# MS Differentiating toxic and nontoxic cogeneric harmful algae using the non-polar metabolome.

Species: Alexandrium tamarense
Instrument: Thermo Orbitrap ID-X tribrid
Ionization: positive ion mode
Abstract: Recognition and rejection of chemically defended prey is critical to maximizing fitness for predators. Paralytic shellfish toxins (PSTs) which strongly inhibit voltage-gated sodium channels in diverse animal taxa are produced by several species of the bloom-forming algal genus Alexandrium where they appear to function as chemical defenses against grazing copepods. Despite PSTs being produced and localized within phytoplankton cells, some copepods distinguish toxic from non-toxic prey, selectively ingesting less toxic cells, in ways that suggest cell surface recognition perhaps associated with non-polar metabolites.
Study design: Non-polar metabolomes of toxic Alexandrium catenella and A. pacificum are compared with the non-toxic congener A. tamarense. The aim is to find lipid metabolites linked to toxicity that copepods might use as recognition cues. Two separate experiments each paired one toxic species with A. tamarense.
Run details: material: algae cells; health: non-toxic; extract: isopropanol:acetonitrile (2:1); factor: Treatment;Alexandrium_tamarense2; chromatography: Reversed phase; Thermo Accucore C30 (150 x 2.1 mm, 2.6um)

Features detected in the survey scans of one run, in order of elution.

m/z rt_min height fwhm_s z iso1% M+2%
331.227 3.72 8.1e5 6 1 26 -
1315.909 3.72 8.0e5 3 1 86 69
760.551 3.73 2.3e6 8 1 47 16
659.467 3.73 1.9e6 5 1 54 -
1339.909 3.73 1.4e6 3 1 82 45
703.505 3.73 1.2e6 4 1 42 32
610.577 3.73 1.0e6 9 1 46 -
385.274 3.73 9.3e5 4 1 31 -
812.544 3.74 1.6e6 4 1 50 -
766.547 3.74 1.3e6 5 1 73 23
821.589 3.74 1.3e6 4 - - -
1149.654 3.74 1.1e6 4 1 75 30
349.237 3.75 1.7e6 7 1 25 -
792.563 3.75 1.2e6 6 1 48 -
858.646 3.75 1.1e6 8 1 53 -
717.526 3.76 2.1e6 4 1 37 -
478.389 3.76 7.3e5 5 1 30 -
1044.668 3.77 2.8e6 4 1 51 18
625.444 3.77 1.4e6 7 1 43 -
922.677 3.77 9.7e5 4 1 62 -
627.460 3.78 2.1e6 6 - - -
650.536 3.78 1.3e6 4 - - -
838.619 3.78 1.0e6 4 1 63 -
656.525 3.79 3.4e6 3 1 39 10
712.572 3.79 1.6e6 4 1 52 -
1243.909 3.79 1.3e6 2 - - -
636.520 3.79 9.2e5 3 1 34 -
937.586 3.79 9.2e5 3 1 42 -
623.508 3.79 8.4e5 4 - - -
834.564 3.79 7.8e5 3 - - -
611.467 3.79 2.2e6 4 1 45 15
1433.045 3.80 9.1e5 2 - - -
640.494 3.81 6.9e5 4 - - -
687.534 3.82 1.0e6 3 - - -
576.462 3.83 4.4e6 6 1 41 -
738.528 3.83 3.4e6 6 1 49 -
794.202 3.83 1.8e6 6 - - -
807.084 3.83 1.6e6 5 - - -
1622.181 3.83 1.4e6 4 1 116 55
808.099 3.83 1.1e6 5 - - -
1612.194 3.83 1.1e6 2 - - -
549.488 3.84 8.0e5 4 - - -
173.449 3.85 2.4e6 7 - - -
1851.307 3.85 8.1e5 6 - - -
1609.184 3.86 2.6e6 5 1 90 64
1500.168 3.86 1.7e6 3 1 114 60
1784.102 3.86 8.2e5 6 - - -
200.276 3.86 7.4e5 6 - - -
795.191 3.86 7.0e5 6 - - -
692.531 3.87 4.5e6 5 1 50 -
396.420 3.87 9.4e5 6 - - -
764.544 3.88 1.4e6 4 - - -
173.448 3.89 2.3e6 7 - - -
602.478 3.89 2.0e6 5 1 43 -
1484.066 3.89 1.9e6 3 1 41 -
1481.069 3.90 2.4e6 3 1 88 40
744.599 3.90 1.9e6 4 - - -
643.472 3.90 9.2e5 3 - - -
644.546 3.90 1.0e6 8 - - -
722.516 3.90 7.0e5 2 - - -
661.483 3.91 3.7e6 4 1 45 -
622.504 3.91 3.5e6 3 1 30 -
333.242 3.91 2.6e6 4 1 26 -
349.237 3.91 2.1e6 6 1 20 -
726.588 3.91 1.4e6 4 - - -
768.578 3.91 1.3e6 4 1 73 -
928.636 3.91 7.3e5 2 1 52 -
782.593 3.91 6.7e5 3 - - -
1343.940 3.92 1.6e6 3 1 96 61
573.488 3.92 1.5e6 4 1 43 -
699.439 3.92 9.8e5 3 1 46 -
726.531 3.92 7.6e5 4 - - -
940.687 3.92 7.4e5 4 1 88 -
385.274 3.92 7.2e5 4 - - -
852.677 3.92 7.1e5 4 - - -
570.488 3.92 6.8e5 5 - - -
588.499 3.93 2.2e6 4 1 44 -
627.460 3.93 1.1e6 8 - - -
745.502 3.93 8.7e5 5 - - -
768.562 3.94 3.0e6 5 1 43 13
765.539 3.95 1.3e6 5 1 55 -
705.520 3.95 9.3e5 4 - - -
982.646 3.96 2.7e6 4 1 69 24
383.331 3.96 1.9e6 3 1 22 -
635.503 3.96 7.7e5 4 - - -
839.528 3.97 1.9e6 4 1 48 -
471.404 3.97 1.6e6 4 1 34 -
644.492 3.98 1.7e6 5 1 48 -
516.462 3.98 1.5e6 4 1 29 -
488.431 3.98 1.5e6 3 1 24 -
752.567 3.99 4.7e6 4 1 50 11
895.844 3.99 9.7e5 3 1 53 -
816.635 3.99 9.7e5 5 1 51 17
728.604 3.99 9.2e5 6 1 44 -
649.521 3.99 8.2e5 5 - - -
815.724 4.00 1.5e6 6 1 59 -
470.504 4.01 3.0e6 5 1 33 -
794.578 4.01 2.9e6 4 1 44 12
447.428 4.01 1.9e6 4 1 22 -
469.484 4.01 1.7e6 4 1 32 -
522.597 4.01 1.2e6 4 1 37 -
936.991 4.01 1.2e6 3 1 72 -
882.615 4.01 1.0e6 4 1 39 -
1083.904 4.01 8.4e5 3 1 58 -
682.541 4.01 2.2e6 4 1 42 -
653.475 4.01 1.8e6 6 1 39 -
498.536 4.01 1.7e6 4 - - -
1061.922 4.01 1.6e6 3 1 53 32
637.483 4.01 8.3e5 4 1 61 -
659.465 4.02 3.6e6 4 1 52 10
1007.873 4.02 1.3e6 3 1 58 23
985.891 4.02 1.2e6 4 1 67 23
860.588 4.02 1.2e6 4 1 70 -
633.507 4.02 7.5e5 6 - - -
583.433 4.03 4.1e6 4 1 39 9
561.451 4.03 1.7e6 4 1 29 -
632.492 4.03 9.6e5 4 1 60 -
822.586 4.03 9.3e5 4 1 44 -
1143.877 4.03 8.8e5 3 1 81 45
650.514 4.03 7.3e5 6 - - -
744.562 4.04 2.2e6 4 1 40 -
631.491 4.04 1.1e6 6 - - -
660.520 4.04 8.2e5 3 - - -
842.650 4.04 8.0e5 3 1 63 -
633.449 4.05 1.8e6 4 1 38 -
658.508 4.05 1.6e6 4 1 29 -
675.534 4.05 1.4e6 4 1 42 -
827.651 4.05 1.3e6 3 1 50 24
606.509 4.05 9.9e5 5 - - -
808.651 4.05 9.2e5 4 1 59 -
656.525 4.06 1.2e6 4 1 46 -
852.635 4.08 1.1e6 5 1 55 -
591.498 4.08 8.9e5 6 - - -
590.478 4.08 7.4e5 6 1 34 -
727.620 4.08 6.8e5 5 1 37 -
626.536 4.09 3.2e6 7 - - -
752.604 4.09 1.8e6 4 1 40 -
609.509 4.09 1.7e6 6 1 43 -
676.551 4.09 1.2e6 12 1 44 -
628.551 4.09 7.9e5 11 - - -
674.536 4.10 3.7e6 5 1 43 12
648.520 4.10 2.7e6 11 1 45 11
817.510 4.10 2.5e6 4 1 51 15
654.567 4.10 2.0e6 6 1 49 10
604.494 4.10 2.0e6 4 1 40 13
1641.130 4.10 1.5e6 3 1 113 72
1607.077 4.10 1.2e6 3 1 94 47
640.494 4.10 1.0e6 5 1 53 -
1624.103 4.10 8.0e5 3 1 88 66
840.587 4.10 7.9e5 4 1 68 -
1194.818 4.10 7.7e5 4 1 80 -
287.201 4.10 7.1e5 6 - - -
924.692 4.11 9.9e5 6 1 68 31
532.436 4.11 9.1e5 5 - - -
375.253 4.12 1.4e6 10 - - -
696.614 4.12 8.1e5 10 1 46 -
1499.047 4.13 2.5e6 3 1 63 42
627.539 4.13 1.2e6 7 1 25 -
672.520 4.13 1.1e6 5 1 36 -
687.499 4.13 3.2e6 4 1 62 14
731.536 4.13 1.7e6 5 1 55 -
359.258 4.13 1.6e6 3 1 21 -
385.274 4.13 1.6e6 4 1 28 -
780.561 4.13 1.0e6 3 - - -
600.520 4.13 9.9e5 4 - - -
451.462 4.13 8.9e5 4 1 42 -
173.449 4.13 6.9e5 7 - - -
794.578 4.14 3.5e6 4 - - -
752.544 4.14 1.3e6 5 1 44 -
669.488 4.14 9.8e5 4 - - -
725.454 4.14 8.9e5 6 1 48 -
1395.971 4.15 1.5e6 4 1 86 49
632.516 4.16 1.9e6 3 - - -
780.562 4.16 1.7e6 3 1 49 19
624.520 4.16 1.2e6 4 1 45 -
588.499 4.16 1.0e6 4 1 33 -
1482.064 4.16 7.8e5 3 1 84 -
799.533 4.16 7.7e5 3 - - -
636.468 4.16 6.9e5 2 - - -
613.483 4.17 1.1e6 4 1 38 -
778.547 4.17 1.0e6 4 1 65 -
652.551 4.17 9.6e5 6 - - -
629.475 4.17 8.9e5 4 - - -
692.525 4.17 8.2e5 4 1 43 -
790.538 4.18 8.1e5 4 1 74 -
800.528 4.19 9.3e5 4 1 37 -
764.625 4.19 9.1e5 4 1 53 -
653.475 4.20 1.5e6 10 1 48 -
930.645 4.20 1.5e6 5 1 65 -
512.551 4.20 1.3e6 4 1 37 -
1000.724 4.20 1.1e6 4 1 63 22
700.551 4.20 9.9e5 8 - - -
826.619 4.20 7.0e5 6 1 73 -
1014.739 4.20 7.0e5 4 1 62 45
425.447 4.21 3.5e6 4 - - -
958.677 4.21 8.4e5 4 1 69 25
526.567 4.21 8.1e5 4 1 34 -
766.583 4.23 9.9e5 5 1 65 -
780.596 4.23 7.4e5 4 1 63 15
628.494 4.24 2.6e6 6 1 48 -
764.544 4.24 1.8e6 5 1 43 11
560.467 4.24 8.1e5 6 1 48 -
635.465 4.24 3.0e6 4 1 48 -
576.499 4.24 1.8e6 3 1 29 -
658.541 4.24 1.5e6 4 1 48 -
636.520 4.24 1.4e6 4 1 47 -
632.525 4.25 1.6e6 5 1 41 -
609.449 4.26 4.1e6 4 1 41 7
602.478 4.26 2.0e6 7 1 44 -
714.588 4.26 2.0e6 6 1 61 20
587.467 4.26 1.2e6 4 - - -
638.608 4.26 1.1e6 3 1 41 -
285.242 4.26 8.0e5 5 - - -
802.619 4.27 2.1e6 4 1 50 14
645.488 4.27 1.1e6 3 1 46 -
625.551 4.27 8.1e5 4 1 39 -
1297.955 4.27 7.2e5 3 1 72 39
775.533 4.28 4.4e6 4 1 39 11
663.499 4.28 4.0e6 4 1 48 12
335.258 4.28 1.9e6 5 1 31 -
784.630 4.28 1.6e6 4 1 45 14
701.454 4.28 1.4e6 4 1 44 -
1271.940 4.28 1.4e6 5 1 109 54
707.536 4.29 1.8e6 6 1 44 -
1343.016 4.29 6.6e5 3 1 91 -
1347.971 4.30 2.7e6 4 1 99 47
827.599 4.30 9.6e5 4 1 54 -
778.560 4.30 7.5e5 4 1 38 62
970.683 4.31 4.6e6 4 1 57 17
690.507 4.31 2.3e6 5 1 41 13
810.573 4.31 2.0e6 4 1 41 -
924.693 4.31 8.2e5 6 1 76 -
750.603 4.31 7.6e5 5 - - -
975.638 4.31 6.8e5 4 1 61 -
768.635 4.32 2.5e6 3 1 38 12
1352.041 4.32 1.2e6 3 1 63 26
651.567 4.33 2.0e6 6 1 42 12
478.389 4.33 9.7e5 18 1 40 -
728.525 4.34 1.0e6 9 1 49 -
436.342 4.34 8.5e5 5 - - -
694.505 4.35 1.2e6 3 - - -
668.619 4.35 8.7e5 6 1 62 -
828.635 4.36 2.0e6 6 1 49 -
562.483 4.36 1.4e6 6 - - -
588.466 4.36 1.1e6 5 1 46 -
677.583 4.37 1.5e6 4 1 41 -
702.567 4.37 6.9e5 13 1 62 -
534.452 4.38 1.7e6 12 1 33 -
800.619 4.38 1.0e6 6 - - -
762.573 4.38 7.9e5 6 1 62 -
1402.056 4.38 7.1e5 3 1 83 57
706.541 4.39 4.8e6 4 1 47 13
1448.003 4.39 3.2e6 4 1 97 60
674.536 4.39 2.2e6 6 - - -
695.503 4.39 1.3e6 3 1 48 -
718.541 4.39 1.2e6 4 1 57 -
715.566 4.39 1.1e6 6 1 54 -
757.551 4.40 3.7e6 5 1 49 -
814.635 4.40 1.7e6 5 1 45 -
173.448 4.40 1.0e6 4 - - -
713.514 4.41 3.8e6 5 1 51 12
1443.047 4.41 2.2e6 4 1 81 58
257.190 4.41 6.9e5 5 - - -
563.467 4.42 3.5e6 4 1 37 8
608.525 4.42 1.7e6 6 1 41 -
679.491 4.42 1.0e6 15 - - -
538.519 4.42 7.0e5 4 - - -
894.682 4.43 3.1e6 4 1 55 -
751.470 4.43 2.4e6 7 1 49 -
1297.956 4.43 2.3e6 5 1 93 58
1303.021 4.43 1.7e6 3 1 90 28
614.481 4.43 1.4e6 4 1 43 -
592.650 4.43 1.2e6 4 1 35 -
1325.003 4.43 1.2e6 5 1 106 -
675.539 4.43 1.1e6 7 - - -
1016.755 4.43 9.4e5 5 1 76 -
594.509 4.43 8.1e5 4 - - -
401.269 4.43 6.7e5 9 - - -
761.677 4.44 3.7e6 5 1 51 17
605.525 4.44 1.7e6 9 1 45 -
1002.739 4.44 1.1e6 4 1 77 -
335.258 4.44 1.1e6 4 - - -
677.619 4.44 9.3e5 3 - - -
635.572 4.44 6.9e5 3 - - -
733.645 4.45 1.8e6 6 1 41 -
545.456 4.45 1.4e6 6 - - -
1072.699 4.45 7.6e5 5 1 84 -
1147.909 4.47 2.5e6 5 1 91 33
369.352 4.47 1.3e6 7 - - -
1174.956 4.47 1.1e6 4 1 92 47
604.530 4.47 1.0e6 5 1 44 -
626.536 4.47 1.0e6 6 1 33 -
577.519 4.47 8.0e5 8 1 50 -
766.560 4.47 3.8e6 7 1 42 11
289.216 4.47 2.7e6 10 1 26 -
771.573 4.47 1.3e6 4 1 48 -
1171.909 4.47 1.0e6 3 1 82 -
1180.022 4.47 8.0e5 4 1 87 35
825.549 4.48 3.1e6 3 1 47 -
775.549 4.48 1.1e6 4 1 51 -
603.535 4.48 1.1e6 3 - - -
826.619 4.48 8.8e5 5 1 48 -
797.530 4.48 7.9e5 3 1 73 -
846.609 4.49 1.8e6 4 1 53 -
688.551 4.49 1.8e6 9 1 46 -
611.465 4.49 1.4e6 2 - - -
685.480 4.49 1.4e6 2 1 32 -
640.530 4.49 1.1e6 7 1 35 -
639.498 4.49 1.1e6 3 1 45 -
662.536 4.49 1.0e6 4 1 57 -
1098.715 4.49 9.1e5 5 1 71 -
912.635 4.49 7.6e5 4 1 51 -
851.565 4.49 7.3e5 3 1 72 -
563.487 4.49 7.1e5 6 - - -
896.640 4.49 7.1e5 4 1 52 -
705.578 4.49 7.0e5 3 1 39 -
922.677 4.49 6.8e5 4 1 40 -
275.201 4.49 6.7e5 8 - - -
801.607 4.50 2.6e6 4 1 24 -
606.509 4.50 2.6e6 3 1 36 -
592.494 4.50 1.9e6 4 1 37 -
597.449 4.50 1.1e6 2 1 40 -
1197.924 4.50 1.0e6 4 1 95 -
684.556 4.50 9.0e5 3 1 40 -
1224.972 4.51 1.0e6 2 1 89 -
693.507 4.51 9.2e5 5 1 43 -
678.567 4.52 8.9e5 5 1 58 -
651.439 4.53 2.3e6 7 1 48 9
1221.924 4.53 2.0e6 7 1 106 55
694.541 4.53 9.7e5 4 - - -
725.518 4.53 6.9e5 5 1 59 -
850.617 4.54 2.7e6 5 1 57 17
631.540 4.54 1.6e6 6 - - -
1242.984 4.54 1.4e6 4 1 106 39
313.274 4.54 1.1e6 7 1 25 -
173.448 4.54 9.7e5 9 - - -
720.562 4.55 4.0e6 4 1 47 18
595.472 4.55 3.0e6 4 1 35 -
668.525 4.55 1.4e6 6 1 38 -
1363.060 4.55 8.1e5 4 1 94 66
587.467 4.55 7.7e5 8 1 49 -
750.586 4.56 2.3e6 6 1 54 14
848.588 4.56 1.1e6 4 1 44 -
311.237 4.56 7.1e5 5 - - -
632.544 4.57 1.0e6 4 - - -
424.451 4.58 2.0e6 5 1 39 -
618.509 4.58 7.3e5 10 - - -
756.598 4.59 1.0e6 5 1 45 107
751.533 4.61 4.8e6 4 1 44 13
610.184 4.61 1.5e6 4 1 45 33
1129.685 4.62 2.2e6 6 1 70 29
780.635 4.62 7.4e5 6 1 58 -
754.619 4.63 3.7e6 5 1 50 12
830.593 4.64 7.9e5 6 1 73 -
661.480 4.65 1.8e6 7 1 43 -
684.556 4.65 1.2e6 4 1 41 -
756.556 4.66 4.9e6 5 1 51 15
806.614 4.66 1.6e6 4 1 57 18
637.480 4.66 1.2e6 5 1 48 -
762.624 4.66 1.1e6 5 1 63 -
761.512 4.66 7.6e5 5 1 47 20
784.588 4.66 6.9e5 4 1 67 -
934.677 4.68 7.0e5 4 1 61 -
958.734 4.69 9.3e5 7 1 64 -
1028.755 4.69 8.2e5 6 1 65 26
450.467 4.69 7.0e5 4 1 38 -
1004.755 4.69 6.7e5 4 1 64 32
550.629 4.69 4.2e6 4 1 35 8
586.519 4.71 3.3e6 4 1 45 10
626.512 4.71 1.8e6 4 1 34 7
958.677 4.71 9.1e5 7 - - -
1054.653 4.73 4.1e6 7 1 62 24
1047.877 4.73 3.9e6 3 1 71 29
749.677 4.73 2.9e6 7 1 47 15
530.478 4.73 1.7e6 4 1 29 -
607.491 4.73 7.8e5 5 1 36 -
949.605 4.73 7.3e5 4 1 58 28
987.904 4.74 8.2e5 4 1 83 35
780.575 4.75 2.3e6 6 1 38 11
556.605 4.75 8.0e5 3 - - -
775.692 4.76 2.7e6 7 1 58 18
1123.909 4.76 9.2e5 3 1 71 39
498.536 4.77 3.1e6 4 1 34 6
497.515 4.77 1.1e6 5 - - -
993.053 4.77 8.9e5 4 1 61 27
475.460 4.78 1.7e6 6 1 28 -
526.567 4.78 1.3e6 5 1 36 -
1063.935 4.78 1.2e6 3 1 48 20
777.549 4.78 8.4e5 4 1 49 -
772.594 4.79 2.5e6 4 1 40 11
843.755 4.79 1.7e6 6 1 59 20
806.591 4.80 4.2e6 5 1 46 14
1041.953 4.80 1.5e6 4 1 74 23
1117.984 4.80 1.2e6 4 1 85 48
710.572 4.81 4.2e6 6 1 48 13
688.551 4.81 3.1e6 5 1 45 10
634.541 4.81 1.4e6 6 1 47 -
589.483 4.81 1.3e6 6 1 57 -
665.513 4.81 1.0e6 7 1 42 -
313.274 4.81 8.7e5 4 1 22 -
